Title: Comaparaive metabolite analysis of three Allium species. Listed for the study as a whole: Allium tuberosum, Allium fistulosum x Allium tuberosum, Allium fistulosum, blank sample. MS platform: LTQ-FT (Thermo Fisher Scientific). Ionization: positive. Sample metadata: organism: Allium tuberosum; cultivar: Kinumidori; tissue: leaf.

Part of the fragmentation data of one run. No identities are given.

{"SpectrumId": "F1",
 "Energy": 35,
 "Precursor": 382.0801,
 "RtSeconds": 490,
 "mz": [364.0826,341.0031,313.9669,313.1176,312.1316,291.9126,178.0461],
 "I": [4,1,100,20,5,6,41]}

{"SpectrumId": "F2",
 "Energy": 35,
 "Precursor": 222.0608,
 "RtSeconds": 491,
 "mz": [204.7971,203.9353,186.8173,169.0624,152.1423,113.0985],
 "I": [16,9,100,7,8,9]}

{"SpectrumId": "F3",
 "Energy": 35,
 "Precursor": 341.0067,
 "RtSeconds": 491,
 "mz": [325.9395,325.0169,322.9323,322.0103,317.8536,309.8354,304.3143,299.8525,297.0727,294.9229,286.9830,250.9330,189.0210,174.9131],
 "I": [5,100,32,21,5,3,4,53,5,50,5,6,7,18]}

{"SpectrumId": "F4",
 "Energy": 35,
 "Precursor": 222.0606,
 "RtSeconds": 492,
 "mz": [204.9945,204.1169,186.8559,169.0807,152.1708,113.1292],
 "I": [13,11,100,12,9,8]}

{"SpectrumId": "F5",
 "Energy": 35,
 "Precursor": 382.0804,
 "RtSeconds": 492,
 "mz": [363.9499,363.0263,313.9752,313.0132,311.9729,292.1072,219.1964,178.0499],
 "I": [4,1,100,21,6,6,2,37]}

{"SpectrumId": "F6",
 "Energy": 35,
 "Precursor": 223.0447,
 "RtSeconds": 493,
 "mz": [209.0151,207.0381,205.8013,205.0859,187.8871,186.9777,176.9635,153.1377,152.1090],
 "I": [10,100,1,2,6,1,1,1,5]}

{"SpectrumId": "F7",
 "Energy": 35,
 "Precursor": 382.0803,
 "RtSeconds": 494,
 "mz": [363.9319,340.8723,337.2670,335.8259,314.0049,313.1676,312.0381,292.0901,178.0668],
 "I": [3,2,1,2,100,12,1,7,41]}

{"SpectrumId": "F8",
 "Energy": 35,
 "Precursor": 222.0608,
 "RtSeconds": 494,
 "mz": [204.9428,204.0889,186.8201,169.0612,152.1490,113.0604],
 "I": [12,14,100,10,10,8]}

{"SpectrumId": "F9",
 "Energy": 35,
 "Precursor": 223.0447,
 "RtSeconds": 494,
 "mz": [209.0086,207.0712,205.1450,188.0452,187.0490,177.1143,152.1715],
 "I": [8,100,2,6,2,2,5]}

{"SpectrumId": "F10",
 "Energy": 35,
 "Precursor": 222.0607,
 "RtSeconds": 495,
 "mz": [204.8117,204.0443,186.8286,169.0432,152.0705,113.0960],
 "I": [17,8,100,10,9,8]}

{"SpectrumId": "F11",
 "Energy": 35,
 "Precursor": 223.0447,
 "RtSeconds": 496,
 "mz": [209.0693,207.0460,206.0050,205.1115,188.0840,187.2292,177.1299,152.1611],
 "I": [9,100,1,2,5,3,2,5]}

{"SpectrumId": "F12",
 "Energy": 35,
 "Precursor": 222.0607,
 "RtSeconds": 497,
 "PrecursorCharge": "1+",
 "mz": [203.9089,186.9434,169.1062,152.1297,113.1070],
 "I": [7,100,9,8,8]}
